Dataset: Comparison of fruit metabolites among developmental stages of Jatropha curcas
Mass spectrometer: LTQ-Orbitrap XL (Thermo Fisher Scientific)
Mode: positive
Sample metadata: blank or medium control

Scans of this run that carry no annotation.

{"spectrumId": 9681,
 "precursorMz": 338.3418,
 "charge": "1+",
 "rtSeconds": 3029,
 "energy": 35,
 "mz_values": [109.007, 111.146, 121.115, 123.093, 156.140, 163.151, 177.156, 184.198, 198.202, 212.216, 219.241, 226.192, 240.199, 254.175, 303.300, 304.294, 321.206, 322.307],
 "intensity_values": [4, 4, 4, 4, 3, 9, 5, 4, 7, 6, 4, 7, 8, 8, 70, 18, 100, 20]}

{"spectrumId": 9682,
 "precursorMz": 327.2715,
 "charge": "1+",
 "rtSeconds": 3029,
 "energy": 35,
 "mz_values": [145.036, 155.120, 213.162, 227.148, 249.207, 281.145, 309.225, 310.204],
 "intensity_values": [2, 3, 4, 4, 12, 2, 100, 10]}

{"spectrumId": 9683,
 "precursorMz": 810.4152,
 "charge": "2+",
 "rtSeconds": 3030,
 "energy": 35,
 "mz_values": [666.106, 680.084, 681.079, 722.371, 723.167, 736.340, 736.948, 737.580, 787.873, 788.565, 793.336, 801.734, 1065.405, 1066.437, 1164.501, 1165.514, 1221.482, 1222.512],
 "intensity_values": [19, 70, 15, 8, 14, 100, 52, 26, 12, 13, 8, 17, 12, 8, 27, 18, 10, 9]}

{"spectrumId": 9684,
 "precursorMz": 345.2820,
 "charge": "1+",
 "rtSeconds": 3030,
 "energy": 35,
 "mz_values": [143.142, 153.054, 213.225, 230.976, 249.278, 309.183, 327.119],
 "intensity_values": [2, 3, 6, 4, 6, 98, 100]}

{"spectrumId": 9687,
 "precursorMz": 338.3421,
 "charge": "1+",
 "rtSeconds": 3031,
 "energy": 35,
 "mz_values": [109.069, 111.109, 123.139, 142.152, 177.141, 184.103, 198.124, 205.235, 212.254, 219.168, 233.170, 240.201, 254.217, 268.280, 282.292, 303.370, 321.244, 322.299],
 "intensity_values": [3, 3, 3, 3, 5, 5, 5, 4, 5, 3, 3, 8, 8, 6, 6, 78, 100, 19]}

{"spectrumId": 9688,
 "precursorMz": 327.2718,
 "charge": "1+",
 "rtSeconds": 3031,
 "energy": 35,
 "mz_values": [155.187, 213.103, 227.164, 249.140, 309.184, 310.313],
 "intensity_values": [2, 4, 4, 12, 100, 9]}

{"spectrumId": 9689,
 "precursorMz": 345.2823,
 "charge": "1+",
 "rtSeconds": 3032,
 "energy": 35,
 "mz_values": [153.027, 213.124, 230.971, 249.276, 309.181, 327.160],
 "intensity_values": [3, 5, 4, 6, 83, 100]}

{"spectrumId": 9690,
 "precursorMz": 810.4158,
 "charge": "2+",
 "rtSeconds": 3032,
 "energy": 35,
 "mz_values": [308.136, 666.120, 680.099, 722.638, 727.730, 728.535, 736.382, 736.999, 788.106, 793.563, 801.952, 994.405, 1065.456, 1066.450, 1164.415, 1165.552, 1221.448, 1222.593],
 "intensity_values": [5, 23, 84, 20, 5, 3, 100, 60, 24, 8, 56, 7, 13, 7, 33, 16, 12, 9]}

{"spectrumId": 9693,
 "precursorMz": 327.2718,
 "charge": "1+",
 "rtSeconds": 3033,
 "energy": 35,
 "mz_values": [213.121, 227.059, 249.162, 281.180, 309.182, 310.206],
 "intensity_values": [4, 4, 14, 2, 100, 10]}

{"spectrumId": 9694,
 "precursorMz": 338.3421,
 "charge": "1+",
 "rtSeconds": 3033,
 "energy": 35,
 "mz_values": [109.065, 121.139, 128.158, 163.177, 170.215, 177.104, 191.126, 198.219, 205.194, 212.252, 219.230, 226.239, 240.253, 268.226, 282.175, 303.328, 321.248, 322.265],
 "intensity_values": [4, 3, 3, 6, 4, 6, 4, 5, 4, 7, 4, 7, 7, 6, 7, 75, 100, 21]}

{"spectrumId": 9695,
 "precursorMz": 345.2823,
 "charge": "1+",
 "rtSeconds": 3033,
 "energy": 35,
 "mz_values": [153.184, 213.268, 230.897, 249.302, 309.150, 327.110],
 "intensity_values": [2, 5, 4, 5, 85, 100]}

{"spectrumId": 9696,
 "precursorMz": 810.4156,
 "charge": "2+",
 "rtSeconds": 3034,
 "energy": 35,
 "mz_values": [665.832, 666.453, 679.803, 680.499, 722.364, 723.030, 736.317, 737.027, 788.143, 793.273, 801.434, 802.138, 994.417, 1065.344, 1164.530, 1165.536, 1221.453, 1222.527],
 "intensity_values": [15, 15, 52, 50, 14, 13, 100, 83, 30, 8, 13, 60, 9, 16, 40, 18, 16, 10]}

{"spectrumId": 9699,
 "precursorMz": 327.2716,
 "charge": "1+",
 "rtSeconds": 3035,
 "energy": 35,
 "mz_values": [213.076, 227.156, 249.219, 281.215, 309.205, 310.246],
 "intensity_values": [4, 5, 12, 2, 100, 8]}

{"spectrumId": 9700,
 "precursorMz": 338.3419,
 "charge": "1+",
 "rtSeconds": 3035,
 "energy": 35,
 "mz_values": [121.156, 123.159, 163.111, 177.153, 184.159, 191.156, 198.197, 205.237, 212.240, 219.212, 226.287, 240.261, 254.261, 268.195, 282.315, 303.310, 321.245, 322.263],
 "intensity_values": [4, 4, 6, 6, 5, 5, 5, 4, 6, 4, 7, 8, 7, 7, 6, 74, 100, 21]}

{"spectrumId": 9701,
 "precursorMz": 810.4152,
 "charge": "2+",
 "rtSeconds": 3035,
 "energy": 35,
 "mz_values": [666.052, 679.816, 680.495, 722.606, 723.497, 727.656, 736.559, 737.557, 788.069, 788.982, 801.786, 994.349, 1065.525, 1164.408, 1165.500, 1166.464, 1221.461, 1222.534],
 "intensity_values": [11, 26, 31, 13, 4, 6, 100, 18, 14, 6, 15, 5, 7, 18, 13, 4, 7, 6]}

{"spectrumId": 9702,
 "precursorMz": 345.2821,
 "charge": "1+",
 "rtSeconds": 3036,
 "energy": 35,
 "mz_values": [153.002, 213.134, 231.019, 249.262, 309.186, 327.039],
 "intensity_values": [2, 6, 3, 7, 85, 100]}

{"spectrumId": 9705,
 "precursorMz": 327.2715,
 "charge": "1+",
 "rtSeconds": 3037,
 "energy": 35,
 "mz_values": [213.082, 227.112, 249.189, 281.173, 309.217, 310.223],
 "intensity_values": [5, 5, 14, 2, 100, 12]}

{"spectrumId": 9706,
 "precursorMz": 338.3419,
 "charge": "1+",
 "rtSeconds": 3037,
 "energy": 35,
 "mz_values": [109.094, 123.040, 149.091, 156.189, 163.107, 177.154, 184.238, 191.236, 205.259, 212.245, 240.255, 254.216, 268.219, 282.226, 303.314, 304.373, 321.246, 322.269],
 "intensity_values": [4, 3, 6, 4, 6, 4, 4, 5, 3, 6, 8, 7, 7, 6, 70, 15, 100, 18]}

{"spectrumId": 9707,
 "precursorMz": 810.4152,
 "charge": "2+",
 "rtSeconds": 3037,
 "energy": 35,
 "mz_values": [665.873, 666.622, 679.794, 680.613, 722.367, 723.115, 736.588, 737.590, 788.093, 789.072, 793.265, 793.980, 802.070, 1065.490, 1164.482, 1165.571, 1221.491, 1222.511],
 "intensity_values": [7, 9, 28, 33, 8, 9, 100, 15, 16, 4, 5, 4, 12, 8, 18, 12, 7, 5]}

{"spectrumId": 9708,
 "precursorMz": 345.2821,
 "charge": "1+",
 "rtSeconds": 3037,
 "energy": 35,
 "mz_values": [143.152, 152.945, 213.061, 231.074, 249.254, 309.220, 327.249],
 "intensity_values": [2, 3, 7, 4, 5, 100, 85]}

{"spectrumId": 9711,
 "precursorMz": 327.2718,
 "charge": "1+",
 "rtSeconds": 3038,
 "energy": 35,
 "mz_values": [213.106, 227.157, 249.147, 281.195, 309.191, 310.219],
 "intensity_values": [5, 5, 14, 2, 100, 8]}

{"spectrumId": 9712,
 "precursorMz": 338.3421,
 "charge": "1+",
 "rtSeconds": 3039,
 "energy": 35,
 "mz_values": [121.109, 123.155, 125.019, 139.011, 163.105, 177.178, 191.204, 198.192, 212.246, 219.162, 226.259, 254.319, 282.188, 303.292, 304.318, 320.689, 321.313, 322.360],
 "intensity_values": [3, 3, 4, 3, 7, 6, 6, 6, 6, 4, 6, 10, 6, 82, 17, 9, 100, 20]}

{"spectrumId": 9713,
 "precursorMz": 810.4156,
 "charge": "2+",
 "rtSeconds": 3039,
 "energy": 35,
 "mz_values": [666.032, 680.060, 681.054, 722.635, 736.567, 737.523, 787.892, 788.705, 793.608, 801.361, 802.042, 1065.451, 1066.506, 1164.444, 1165.524, 1166.526, 1221.528, 1222.528],
 "intensity_values": [14, 52, 11, 12, 100, 21, 12, 8, 5, 5, 13, 9, 5, 19, 11, 6, 8, 6]}

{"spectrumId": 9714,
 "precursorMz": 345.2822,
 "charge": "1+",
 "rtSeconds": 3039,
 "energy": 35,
 "mz_values": [153.147, 213.204, 230.883, 249.167, 309.160, 327.058],
 "intensity_values": [3, 7, 4, 6, 88, 100]}

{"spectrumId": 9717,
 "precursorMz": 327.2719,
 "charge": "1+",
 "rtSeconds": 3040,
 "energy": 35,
 "mz_values": [155.102, 213.060, 227.063, 249.162, 309.184, 310.218],
 "intensity_values": [2, 5, 5, 14, 100, 10]}

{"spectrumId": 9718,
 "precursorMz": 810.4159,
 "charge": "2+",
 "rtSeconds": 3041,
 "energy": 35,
 "mz_values": [665.770, 666.483, 679.801, 680.542, 722.356, 723.161, 736.594, 737.573, 787.866, 788.547, 793.259, 801.749, 994.353, 1065.454, 1164.438, 1165.471, 1221.474, 1222.547],
 "intensity_values": [5, 10, 24, 30, 7, 7, 100, 18, 10, 6, 6, 12, 5, 7, 18, 12, 7, 5]}

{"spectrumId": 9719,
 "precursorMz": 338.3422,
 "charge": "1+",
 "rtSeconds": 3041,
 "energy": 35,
 "mz_values": [109.027, 149.152, 163.149, 170.197, 177.120, 184.162, 191.226, 205.230, 212.272, 219.254, 226.245, 240.248, 254.291, 268.334, 282.299, 303.375, 321.251, 322.299],
 "intensity_values": [4, 6, 6, 3, 4, 4, 4, 4, 5, 4, 5, 6, 5, 6, 5, 68, 100, 19]}

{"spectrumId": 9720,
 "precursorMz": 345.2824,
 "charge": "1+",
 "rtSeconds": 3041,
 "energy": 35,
 "mz_values": [143.109, 153.134, 213.174, 231.000, 249.063, 309.143, 327.065],
 "intensity_values": [2, 2, 6, 4, 7, 87, 100]}

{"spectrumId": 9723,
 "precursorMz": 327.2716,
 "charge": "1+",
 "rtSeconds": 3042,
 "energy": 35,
 "mz_values": [155.165, 213.065, 227.081, 249.184, 309.164, 310.197],
 "intensity_values": [2, 5, 5, 14, 100, 11]}

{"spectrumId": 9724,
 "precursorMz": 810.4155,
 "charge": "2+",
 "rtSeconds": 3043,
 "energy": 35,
 "mz_values": [666.093, 679.850, 680.546, 722.616, 727.742, 736.562, 737.509, 788.057, 789.077, 793.555, 801.861, 1065.405, 1066.483, 1164.428, 1165.557, 1166.491, 1221.556, 1222.573],
 "intensity_values": [14, 32, 30, 13, 5, 100, 22, 17, 5, 7, 15, 9, 5, 21, 12, 5, 9, 6]}

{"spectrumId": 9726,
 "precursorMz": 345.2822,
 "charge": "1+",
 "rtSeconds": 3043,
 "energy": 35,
 "mz_values": [143.139, 153.076, 213.082, 230.946, 249.094, 309.186, 327.036],
 "intensity_values": [2, 3, 5, 5, 7, 88, 100]}

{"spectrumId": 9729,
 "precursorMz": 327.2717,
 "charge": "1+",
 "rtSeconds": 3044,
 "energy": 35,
 "mz_values": [155.086, 213.097, 227.168, 249.133, 281.154, 309.176, 310.261],
 "intensity_values": [2, 4, 5, 13, 2, 100, 13]}

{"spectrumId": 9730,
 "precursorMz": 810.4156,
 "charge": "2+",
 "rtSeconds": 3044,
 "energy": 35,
 "mz_values": [665.802, 666.517, 680.071, 681.058, 722.365, 722.975, 736.634, 737.578, 788.155, 793.177, 801.745, 994.503, 1065.439, 1066.435, 1164.500, 1165.474, 1221.488, 1222.557],
 "intensity_values": [6, 9, 56, 9, 8, 5, 100, 16, 17, 6, 16, 4, 8, 4, 20, 12, 9, 6]}

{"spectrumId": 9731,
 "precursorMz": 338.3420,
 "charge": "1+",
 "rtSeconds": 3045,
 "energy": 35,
 "mz_values": [111.003, 125.087, 128.170, 135.120, 149.150, 156.145, 163.100, 184.180, 198.139, 212.260, 226.219, 240.290, 254.254, 268.246, 303.317, 304.309, 321.221, 322.326],
 "intensity_values": [4, 4, 4, 7, 8, 4, 6, 4, 5, 6, 6, 7, 9, 6, 70, 16, 100, 24]}

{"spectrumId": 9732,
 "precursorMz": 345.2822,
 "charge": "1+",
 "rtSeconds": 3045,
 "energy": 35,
 "mz_values": [152.939, 213.107, 230.995, 249.014, 309.185, 327.045],
 "intensity_values": [3, 7, 4, 7, 87, 100]}

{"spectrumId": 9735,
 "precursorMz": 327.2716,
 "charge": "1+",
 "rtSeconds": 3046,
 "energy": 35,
 "mz_values": [145.179, 155.189, 213.067, 227.094, 249.188, 281.070, 309.160, 310.259],
 "intensity_values": [2, 2, 5, 5, 15, 2, 100, 12]}

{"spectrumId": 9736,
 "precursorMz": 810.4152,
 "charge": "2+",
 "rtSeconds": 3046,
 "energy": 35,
 "mz_values": [665.831, 666.561, 679.847, 680.453, 681.118, 722.595, 736.635, 737.587, 788.071, 793.146, 802.062, 994.380, 1065.481, 1066.505, 1164.486, 1165.559, 1221.532, 1222.558],
 "intensity_values": [6, 6, 27, 19, 9, 12, 100, 15, 14, 6, 12, 4, 8, 5, 17, 13, 7, 5]}

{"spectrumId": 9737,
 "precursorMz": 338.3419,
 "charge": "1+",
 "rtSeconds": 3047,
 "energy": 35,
 "mz_values": [123.146, 135.107, 163.178, 177.192, 184.083, 191.181, 198.180, 205.189, 212.200, 226.190, 240.247, 254.319, 268.223, 282.239, 303.280, 304.280, 321.253, 322.316],
 "intensity_values": [3, 6, 7, 5, 4, 4, 4, 3, 5, 6, 6, 7, 6, 5, 70, 14, 100, 18]}

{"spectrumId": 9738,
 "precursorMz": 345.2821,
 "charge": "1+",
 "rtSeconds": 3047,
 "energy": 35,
 "mz_values": [152.927, 213.174, 227.186, 230.994, 249.086, 309.193, 327.060],
 "intensity_values": [3, 7, 2, 4, 7, 89, 100]}

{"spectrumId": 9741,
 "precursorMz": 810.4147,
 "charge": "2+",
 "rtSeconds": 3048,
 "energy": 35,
 "mz_values": [666.078, 680.086, 681.012, 722.728, 736.299, 737.020, 738.028, 787.828, 788.525, 793.536, 801.643, 1065.401, 1066.461, 1164.456, 1165.570, 1166.481, 1221.507, 1222.547],
 "intensity_values": [20, 82, 18, 24, 88, 100, 7, 18, 14, 10, 20, 13, 7, 33, 18, 8, 13, 7]}

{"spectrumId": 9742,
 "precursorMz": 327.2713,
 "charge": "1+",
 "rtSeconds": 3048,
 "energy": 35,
 "mz_values": [131.090, 145.116, 155.088, 213.180, 227.139, 249.134, 291.276, 309.165, 310.211],
 "intensity_values": [2, 3, 2, 4, 5, 13, 2, 100, 12]}

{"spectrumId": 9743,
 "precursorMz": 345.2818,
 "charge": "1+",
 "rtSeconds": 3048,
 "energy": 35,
 "mz_values": [152.980, 213.116, 230.982, 249.194, 309.190, 327.101],
 "intensity_values": [3, 6, 4, 6, 81, 100]}

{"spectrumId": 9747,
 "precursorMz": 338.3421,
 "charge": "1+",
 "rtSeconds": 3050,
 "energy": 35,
 "mz_values": [125.145, 128.111, 135.084, 137.067, 149.110, 170.220, 184.224, 191.221, 205.245, 212.250, 219.235, 233.176, 254.285, 268.255, 282.284, 303.306, 321.237, 322.274],
 "intensity_values": [5, 4, 5, 3, 8, 3, 4, 4, 4, 5, 3, 4, 7, 7, 6, 71, 100, 20]}

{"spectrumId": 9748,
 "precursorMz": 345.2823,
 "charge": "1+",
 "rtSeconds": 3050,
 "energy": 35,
 "mz_values": [143.091, 153.113, 213.090, 230.960, 249.079, 309.163, 326.379, 327.092],
 "intensity_values": [2, 2, 6, 4, 6, 72, 13, 100]}

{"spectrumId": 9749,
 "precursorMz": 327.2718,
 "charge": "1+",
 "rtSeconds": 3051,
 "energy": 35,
 "mz_values": [123.130, 131.095, 141.065, 145.048, 155.140, 213.206, 227.070, 249.261, 281.212, 291.283, 299.146, 308.687, 309.297],
 "intensity_values": [2, 3, 2, 3, 3, 5, 5, 14, 4, 3, 2, 10, 100]}

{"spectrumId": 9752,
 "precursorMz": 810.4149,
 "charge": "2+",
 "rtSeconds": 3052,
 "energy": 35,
 "mz_values": [666.091, 679.891, 680.547, 722.698, 728.144, 736.606, 737.526, 788.068, 794.175, 802.030, 994.381, 1065.445, 1066.478, 1164.425, 1165.497, 1166.506, 1221.510, 1222.537],
 "intensity_values": [12, 31, 25, 13, 4, 100, 16, 14, 4, 8, 4, 8, 4, 17, 10, 4, 7, 4]}

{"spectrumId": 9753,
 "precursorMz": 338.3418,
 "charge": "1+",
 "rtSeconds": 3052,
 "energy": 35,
 "mz_values": [109.114, 121.108, 135.127, 156.122, 163.157, 191.193, 198.218, 212.257, 226.190, 233.220, 240.227, 254.229, 268.328, 282.277, 303.274, 304.339, 321.241, 322.265],
 "intensity_values": [4, 4, 6, 3, 7, 4, 5, 5, 6, 3, 7, 7, 6, 5, 63, 15, 100, 19]}

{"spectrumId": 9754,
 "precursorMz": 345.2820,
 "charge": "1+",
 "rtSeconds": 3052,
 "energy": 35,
 "mz_values": [153.172, 213.161, 231.100, 249.107, 309.175, 327.127],
 "intensity_values": [3, 6, 3, 7, 88, 100]}

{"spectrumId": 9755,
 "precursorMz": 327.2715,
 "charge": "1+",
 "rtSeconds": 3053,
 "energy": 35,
 "mz_values": [131.108, 141.164, 145.036, 155.123, 213.104, 227.046, 248.735, 281.149, 291.264, 299.253, 309.201],
 "intensity_values": [3, 2, 4, 4, 4, 5, 2, 4, 3, 3, 100]}

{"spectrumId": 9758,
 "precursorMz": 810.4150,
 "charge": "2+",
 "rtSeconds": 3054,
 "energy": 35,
 "mz_values": [665.836, 666.519, 679.867, 680.516, 722.653, 736.354, 737.066, 738.005, 788.041, 793.378, 801.760, 1065.462, 1066.401, 1164.425, 1165.537, 1166.544, 1221.480, 1222.521],
 "intensity_values": [10, 15, 49, 45, 21, 100, 88, 7, 30, 9, 20, 13, 8, 30, 19, 7, 12, 8]}

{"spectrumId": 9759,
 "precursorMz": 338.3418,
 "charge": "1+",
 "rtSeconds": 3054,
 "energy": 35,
 "mz_values": [123.069, 125.052, 135.094, 163.174, 184.200, 191.229, 198.203, 205.169, 212.216, 219.166, 240.178, 254.187, 268.335, 282.263, 303.303, 304.310, 321.231, 322.287],
 "intensity_values": [4, 4, 6, 6, 4, 4, 5, 4, 5, 3, 8, 7, 7, 5, 67, 15, 100, 21]}

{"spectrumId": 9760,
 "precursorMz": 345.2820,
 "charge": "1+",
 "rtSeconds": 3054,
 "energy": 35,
 "mz_values": [213.099, 231.066, 249.075, 309.162, 326.993],
 "intensity_values": [5, 3, 6, 66, 100]}

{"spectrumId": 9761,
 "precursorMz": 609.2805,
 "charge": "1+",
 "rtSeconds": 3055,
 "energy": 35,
 "mz_values": [174.119, 195.109, 196.145, 236.162, 237.282, 365.347, 366.277, 368.236, 369.233, 397.232, 398.298, 436.221, 437.213, 448.220, 449.190, 577.324, 578.265, 592.247],
 "intensity_values": [4, 21, 6, 10, 3, 10, 14, 11, 9, 80, 100, 12, 12, 92, 100, 13, 33, 5]}

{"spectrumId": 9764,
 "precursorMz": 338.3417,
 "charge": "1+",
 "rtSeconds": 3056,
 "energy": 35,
 "mz_values": [109.056, 110.910, 121.058, 135.098, 163.133, 177.168, 184.166, 191.233, 198.180, 212.162, 226.144, 240.203, 268.227, 282.320, 303.274, 304.326, 321.211, 322.275],
 "intensity_values": [4, 4, 3, 5, 7, 5, 4, 4, 4, 7, 7, 7, 6, 5, 68, 13, 100, 18]}

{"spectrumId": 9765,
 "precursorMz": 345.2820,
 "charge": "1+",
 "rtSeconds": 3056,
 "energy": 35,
 "mz_values": [213.119, 231.168, 249.252, 309.180, 327.105],
 "intensity_values": [6, 3, 5, 75, 100]}

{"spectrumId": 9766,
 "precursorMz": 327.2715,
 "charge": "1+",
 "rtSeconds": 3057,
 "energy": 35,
 "mz_values": [129.021, 131.093, 141.143, 145.123, 155.091, 213.110, 227.097, 249.243, 281.153, 291.179, 299.210, 309.219],
 "intensity_values": [2, 3, 2, 3, 3, 5, 5, 13, 4, 4, 3, 100]}

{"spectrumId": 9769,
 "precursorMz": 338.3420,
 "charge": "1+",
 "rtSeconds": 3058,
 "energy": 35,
 "mz_values": [108.993, 111.095, 135.133, 149.126, 163.154, 177.191, 198.161, 212.162, 219.250, 226.244, 240.144, 254.264, 268.262, 282.279, 303.335, 304.372, 321.285, 322.363],
 "intensity_values": [4, 4, 5, 8, 7, 5, 5, 7, 4, 6, 7, 8, 7, 6, 79, 15, 100, 19]}

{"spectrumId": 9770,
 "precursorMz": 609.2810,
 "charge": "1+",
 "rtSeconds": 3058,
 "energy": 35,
 "mz_values": [174.066, 195.043, 236.125, 365.250, 366.237, 368.189, 369.231, 397.158, 398.258, 436.125, 437.158, 448.213, 449.253, 450.346, 577.233, 578.291, 591.326, 592.297],
 "intensity_values": [3, 17, 7, 13, 5, 10, 3, 100, 23, 14, 4, 94, 26, 4, 22, 8, 3, 4]}

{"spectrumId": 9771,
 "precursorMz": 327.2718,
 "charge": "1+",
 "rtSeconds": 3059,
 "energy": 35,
 "mz_values": [131.037, 141.047, 145.121, 155.055, 213.168, 227.105, 249.152, 281.295, 291.286, 299.241, 309.205],
 "intensity_values": [3, 2, 4, 3, 4, 4, 15, 5, 4, 3, 100]}

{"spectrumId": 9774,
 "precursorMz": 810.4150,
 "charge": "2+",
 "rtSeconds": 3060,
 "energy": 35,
 "mz_values": [666.055, 679.855, 680.550, 722.385, 723.099, 736.347, 737.111, 788.148, 793.441, 801.757, 994.410, 1065.408, 1066.423, 1164.451, 1165.552, 1166.568, 1221.379, 1222.436],
 "intensity_values": [25, 55, 45, 11, 13, 95, 100, 24, 7, 23, 7, 12, 7, 33, 19, 7, 12, 8]}

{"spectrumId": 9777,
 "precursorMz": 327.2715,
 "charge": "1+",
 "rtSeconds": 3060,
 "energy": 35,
 "mz_values": [109.141, 129.042, 131.052, 145.082, 155.158, 213.181, 227.147, 249.226, 281.318, 291.242, 299.291, 309.193],
 "intensity_values": [2, 3, 3, 4, 3, 4, 5, 15, 3, 4, 3, 100]}

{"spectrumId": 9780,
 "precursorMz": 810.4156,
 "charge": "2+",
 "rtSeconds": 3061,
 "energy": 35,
 "mz_values": [665.844, 666.556, 679.804, 680.452, 681.466, 722.374, 723.076, 736.270, 737.075, 788.103, 793.166, 801.779, 1065.470, 1164.441, 1165.415, 1166.481, 1221.461, 1222.490],
 "intensity_values": [19, 12, 49, 50, 8, 10, 11, 97, 100, 28, 9, 26, 12, 29, 20, 9, 12, 10]}

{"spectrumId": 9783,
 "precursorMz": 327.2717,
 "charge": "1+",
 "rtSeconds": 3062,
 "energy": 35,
 "mz_values": [131.055, 145.070, 155.115, 213.181, 227.069, 249.192, 281.127, 291.348, 309.216],
 "intensity_values": [3, 4, 3, 4, 5, 15, 5, 3, 100]}

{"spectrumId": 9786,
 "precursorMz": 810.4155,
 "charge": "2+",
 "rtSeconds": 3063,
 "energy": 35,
 "mz_values": [666.125, 679.812, 680.491, 722.409, 723.323, 736.310, 737.129, 787.849, 788.593, 793.162, 801.734, 994.415, 1065.517, 1066.519, 1164.521, 1165.542, 1221.483, 1222.509],
 "intensity_values": [21, 42, 45, 11, 11, 100, 90, 15, 13, 9, 19, 7, 14, 7, 32, 19, 11, 7]}

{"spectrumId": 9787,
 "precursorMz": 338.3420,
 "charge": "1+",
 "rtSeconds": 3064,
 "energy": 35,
 "mz_values": [121.142, 123.136, 135.163, 149.112, 163.099, 170.220, 177.182, 191.179, 195.074, 198.208, 205.188, 219.107, 240.195, 254.290, 268.263, 303.331, 321.194, 322.321],
 "intensity_values": [3, 3, 5, 6, 6, 4, 5, 4, 3, 5, 3, 4, 7, 6, 6, 65, 100, 18]}

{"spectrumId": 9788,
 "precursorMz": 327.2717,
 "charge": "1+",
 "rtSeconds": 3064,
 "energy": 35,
 "mz_values": [131.062, 145.045, 155.193, 213.104, 227.100, 249.153, 281.173, 291.280, 309.206, 310.205],
 "intensity_values": [4, 3, 3, 5, 5, 17, 5, 3, 100, 12]}

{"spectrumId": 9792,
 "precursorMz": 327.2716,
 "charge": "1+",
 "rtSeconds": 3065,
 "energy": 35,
 "mz_values": [97.108, 129.136, 131.106, 145.099, 155.064, 213.167, 227.112, 249.128, 281.265, 291.216, 309.167, 310.255],
 "intensity_values": [2, 2, 3, 4, 3, 5, 5, 16, 3, 3, 100, 12]}

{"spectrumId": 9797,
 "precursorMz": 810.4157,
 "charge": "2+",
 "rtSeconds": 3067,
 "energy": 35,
 "mz_values": [665.865, 666.670, 679.809, 680.612, 722.642, 727.787, 736.569, 737.524, 788.111, 793.641, 801.922, 994.438, 1065.492, 1164.445, 1165.507, 1166.533, 1221.496, 1222.544],
 "intensity_values": [8, 8, 30, 34, 15, 4, 100, 21, 17, 7, 11, 4, 9, 20, 12, 4, 8, 5]}

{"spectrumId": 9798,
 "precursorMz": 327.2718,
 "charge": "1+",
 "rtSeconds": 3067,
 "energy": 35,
 "mz_values": [111.033, 123.095, 131.062, 141.069, 145.119, 155.057, 213.077, 227.220, 249.195, 250.242, 281.285, 291.314, 309.197, 310.185],
 "intensity_values": [2, 2, 2, 3, 3, 4, 4, 4, 16, 2, 3, 3, 100, 12]}

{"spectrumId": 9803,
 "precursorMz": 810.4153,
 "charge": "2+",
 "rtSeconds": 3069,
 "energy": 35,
 "mz_values": [666.114, 679.883, 680.529, 681.508, 722.406, 723.135, 736.332, 737.119, 788.113, 793.033, 794.059, 801.827, 1065.528, 1066.485, 1164.498, 1165.469, 1221.518, 1222.540],
 "intensity_values": [19, 46, 40, 6, 12, 11, 90, 100, 21, 8, 6, 21, 12, 6, 30, 17, 11, 9]}

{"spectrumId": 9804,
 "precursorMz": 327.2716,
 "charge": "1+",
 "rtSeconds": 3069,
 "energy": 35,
 "mz_values": [129.064, 131.056, 145.013, 155.184, 213.079, 227.149, 249.177, 281.210, 291.247, 309.212, 310.181],
 "intensity_values": [2, 3, 3, 3, 4, 6, 16, 3, 3, 100, 11]}

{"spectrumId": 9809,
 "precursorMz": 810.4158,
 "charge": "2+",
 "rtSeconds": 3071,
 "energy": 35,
 "mz_values": [666.005, 666.971, 680.041, 681.070, 722.677, 736.375, 737.121, 787.881, 788.555, 793.364, 801.731, 994.442, 1065.399, 1066.475, 1164.512, 1165.478, 1221.478, 1222.566],
 "intensity_values": [19, 6, 84, 19, 22, 100, 95, 15, 14, 7, 21, 6, 13, 9, 34, 19, 13, 9]}

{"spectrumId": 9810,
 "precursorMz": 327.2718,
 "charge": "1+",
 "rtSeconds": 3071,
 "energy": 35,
 "mz_values": [123.149, 131.033, 144.969, 155.017, 213.059, 227.128, 249.180, 281.167, 291.263, 309.216, 310.167],
 "intensity_values": [2, 3, 3, 3, 4, 5, 16, 4, 3, 100, 11]}

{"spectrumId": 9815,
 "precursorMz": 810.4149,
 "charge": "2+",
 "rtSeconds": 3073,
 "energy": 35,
 "mz_values": [665.902, 666.560, 679.860, 680.638, 722.407, 723.137, 736.364, 737.112, 788.113, 793.093, 801.718, 994.443, 1065.429, 1066.486, 1164.475, 1165.481, 1221.560, 1222.518],
 "intensity_values": [12, 13, 51, 49, 11, 13, 100, 93, 27, 11, 17, 7, 12, 8, 34, 21, 12, 8]}
